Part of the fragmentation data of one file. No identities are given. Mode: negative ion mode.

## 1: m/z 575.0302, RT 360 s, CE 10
- 203.001: 2
- 212.002: 15
- 213.005: 2
- 324.072: 1
- 378.146: 1
- 453.007: 2
- 557.018: 4
- 575.028: 100

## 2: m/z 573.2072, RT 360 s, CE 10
- 195.052: 46
- 212.002: 30
- 377.146: 100
- 573.206: 7

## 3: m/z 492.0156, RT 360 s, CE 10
- 212.002: 7
- 314.972: 2
- 445.983: 2
- 446.009: 40
- 492.014: 100

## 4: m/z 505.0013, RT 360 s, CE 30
- 212.002: 100
- 226.018: 8
- 270.008: 17
- 291.990: 12

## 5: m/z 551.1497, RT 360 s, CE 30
- 96.959: 14
- 179.056: 17
- 195.051: 100
- 247.838: 6
- 355.089: 5
- 453.950: 6

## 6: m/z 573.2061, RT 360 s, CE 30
- 113.024: 15
- 175.025: 7
- 186.933: 5
- 195.052: 74
- 201.113: 13
- 212.002: 100
- 339.066: 30
- 346.054: 8
- 347.058: 9
- 377.145: 12
- 440.051: 5

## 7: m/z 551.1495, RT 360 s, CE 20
- 96.959: 6
- 179.056: 5
- 195.051: 100
- 196.055: 4
- 355.089: 20
- 453.950: 5

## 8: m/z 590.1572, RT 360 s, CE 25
- 186.934: 4
- 212.002: 100
- 359.982: 4
- 377.992: 24

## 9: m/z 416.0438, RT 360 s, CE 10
- 203.002: 2
- 212.002: 40
- 416.043: 100

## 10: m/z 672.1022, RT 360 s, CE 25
- 212.002: 100

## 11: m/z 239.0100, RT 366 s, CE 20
- 98.962: 15
- 116.972: 22
- 121.029: 65
- 135.045: 4
- 178.988: 17
- 181.051: 100
- 239.010: 11

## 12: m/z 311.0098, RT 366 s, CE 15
- 222.993: 12
- 265.003: 100

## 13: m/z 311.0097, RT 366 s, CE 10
- 265.003: 100
- 311.009: 13

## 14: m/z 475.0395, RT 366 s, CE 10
- 96.959: 8
- 355.090: 1
- 438.986: 1
- 475.039: 100

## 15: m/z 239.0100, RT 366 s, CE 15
- 98.962: 10
- 116.972: 34
- 121.029: 24
- 178.988: 31
- 181.051: 100
- 203.033: 5
- 239.010: 58

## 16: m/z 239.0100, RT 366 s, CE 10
- 98.962: 2
- 116.972: 15
- 121.029: 3
- 135.045: 1
- 178.965: 1
- 178.988: 15
- 181.051: 26
- 194.975: 2
- 203.033: 2
- 239.010: 100

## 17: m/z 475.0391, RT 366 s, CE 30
- 96.959: 100
- 179.056: 23
- 355.089: 6

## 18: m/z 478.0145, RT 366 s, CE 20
- 164.917: 6
- 178.933: 7
- 212.002: 28
- 237.008: 33
- 295.955: 27
- 309.970: 22
- 371.986: 4
- 432.007: 100

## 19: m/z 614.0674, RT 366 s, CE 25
- 178.933: 14
- 212.002: 28
- 237.008: 64
- 309.971: 29
- 371.986: 9
- 432.007: 100

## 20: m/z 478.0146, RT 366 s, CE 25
- 164.917: 20
- 178.933: 23
- 212.002: 55
- 237.008: 100
- 267.960: 6
- 295.955: 28
- 309.971: 27
- 371.986: 11
- 432.007: 48

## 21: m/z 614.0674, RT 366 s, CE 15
- 212.002: 11
- 432.007: 100
- 614.066: 24

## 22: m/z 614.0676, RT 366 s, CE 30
- 178.933: 22
- 212.002: 29
- 237.008: 100
- 240.949: 4
- 267.960: 6
- 309.971: 20
- 371.986: 10
- 432.007: 31

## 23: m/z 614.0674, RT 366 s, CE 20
- 212.002: 12
- 237.008: 10
- 309.971: 10
- 432.007: 100

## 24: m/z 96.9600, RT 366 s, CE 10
- 78.959: 1
- 96.960: 100

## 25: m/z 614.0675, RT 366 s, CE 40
- 80.965: 4
- 121.029: 4
- 178.933: 21
- 194.998: 10
- 212.002: 30
- 237.008: 100
- 240.949: 11
- 267.960: 7

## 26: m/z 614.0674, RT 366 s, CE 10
- 212.002: 17
- 432.007: 41
- 492.028: 4
- 614.065: 100

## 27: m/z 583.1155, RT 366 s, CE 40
- 121.029: 5
- 212.002: 15
- 237.008: 100
- 279.019: 25
- 299.024: 17
- 341.035: 31

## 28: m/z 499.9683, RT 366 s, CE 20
- 203.002: 100
- 212.002: 5
- 295.956: 7

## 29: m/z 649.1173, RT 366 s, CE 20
- 96.959: 100
- 113.023: 5
- 308.076: 16
- 529.166: 12
- 649.116: 29

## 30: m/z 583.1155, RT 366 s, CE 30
- 203.002: 5
- 212.002: 42
- 237.008: 67
- 279.019: 100
- 341.034: 39
- 401.056: 67

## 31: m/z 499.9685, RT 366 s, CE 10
- 203.002: 100

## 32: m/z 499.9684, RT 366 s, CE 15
- 203.002: 100
- 295.957: 5

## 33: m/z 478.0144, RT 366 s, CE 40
- 79.957: 7
- 80.965: 10
- 121.029: 10
- 136.923: 6
- 164.917: 44
- 178.933: 20
- 194.998: 24
- 212.002: 59
- 237.008: 100
- 240.949: 13
- 267.960: 7

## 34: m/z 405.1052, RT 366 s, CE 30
- 59.013: 6
- 85.028: 6
- 96.959: 52
- 113.023: 17
- 116.927: 6
- 118.926: 5
- 186.855: 21
- 190.087: 9
- 194.044: 7
- 195.051: 15
- 212.082: 12
- 218.082: 21
- 232.874: 6
- 242.093: 77
- 243.077: 71
- 244.071: 11
- 245.056: 11
- 247.838: 7
- 254.856: 8
- 286.083: 100
- 287.086: 13
- 288.062: 17
- 300.098: 6
- 303.071: 6
- 324.773: 6
- 325.123: 10
- 361.009: 6
- 368.920: 12

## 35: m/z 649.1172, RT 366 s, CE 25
- 96.958: 100
- 100.039: 7
- 101.023: 8
- 113.023: 6
- 119.033: 4
- 308.076: 19
- 529.167: 5
- 649.116: 5

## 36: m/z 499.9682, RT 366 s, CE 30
- 123.045: 5
- 203.002: 100
- 212.002: 8
- 295.957: 7

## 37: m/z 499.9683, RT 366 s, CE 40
- 79.957: 12
- 123.045: 31
- 164.918: 5
- 203.002: 100
- 212.002: 9
- 259.040: 4

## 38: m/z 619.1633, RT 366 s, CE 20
- 59.012: 7
- 60.991: 5
- 88.986: 97
- 89.023: 5
- 96.959: 17
- 100.039: 18
- 101.023: 18
- 113.023: 29
- 119.033: 21
- 150.055: 5
- 157.012: 5
- 160.060: 9
- 189.935: 4
- 220.081: 5
- 308.076: 100
- 309.080: 11
- 415.983: 7
- 467.999: 7
- 520.679: 9
- 529.167: 57
- 530.169: 9

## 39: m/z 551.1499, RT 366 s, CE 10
- 195.052: 100
- 196.055: 5
- 355.089: 30
- 453.950: 6

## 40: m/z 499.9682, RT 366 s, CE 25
- 203.002: 100
- 212.002: 6
- 295.957: 6

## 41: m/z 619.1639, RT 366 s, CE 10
- 88.987: 22
- 529.167: 100
- 530.170: 16
- 619.163: 7

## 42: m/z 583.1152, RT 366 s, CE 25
- 212.002: 19
- 237.008: 14
- 279.019: 49
- 341.034: 11
- 401.056: 100

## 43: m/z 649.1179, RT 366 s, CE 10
- 96.959: 7
- 116.927: 1
- 529.167: 1
- 631.095: 1
- 649.117: 100

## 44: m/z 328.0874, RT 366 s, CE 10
- 113.024: 1
- 153.019: 1
- 164.895: 1
- 212.003: 1
- 282.977: 1
- 328.086: 100

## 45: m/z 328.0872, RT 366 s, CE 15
- 79.957: 1
- 113.024: 1
- 123.045: 1
- 153.019: 2
- 162.893: 1
- 164.896: 1
- 212.002: 1
- 213.088: 1
- 238.913: 1
- 248.057: 1
- 267.099: 1
- 282.976: 1
- 284.126: 1
- 328.086: 100

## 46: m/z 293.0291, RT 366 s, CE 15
- 88.988: 16
- 181.051: 4
- 185.022: 6
- 203.033: 100
- 213.006: 7
- 293.033: 17

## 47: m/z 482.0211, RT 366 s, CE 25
- 212.002: 65
- 246.992: 19
- 247.028: 100

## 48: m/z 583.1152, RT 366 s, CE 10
- 212.002: 12
- 401.056: 81
- 583.113: 100

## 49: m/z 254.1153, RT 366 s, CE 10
- 212.104: 7
- 254.115: 100

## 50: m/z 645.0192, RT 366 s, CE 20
- 203.002: 7
- 212.002: 42
- 267.960: 97
- 331.922: 29
- 462.959: 100
- 522.981: 11
- 645.015: 4

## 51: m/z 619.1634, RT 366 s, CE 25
- 59.012: 13
- 60.991: 7
- 71.012: 4
- 85.027: 4
- 88.986: 100
- 89.022: 9
- 96.958: 17
- 100.039: 32
- 101.023: 35
- 113.023: 27
- 119.033: 19
- 150.055: 19
- 160.060: 8
- 189.935: 8
- 308.077: 73
- 309.080: 9
- 415.983: 10
- 422.715: 7
- 529.166: 10

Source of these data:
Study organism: Homo sapiens
Dataset: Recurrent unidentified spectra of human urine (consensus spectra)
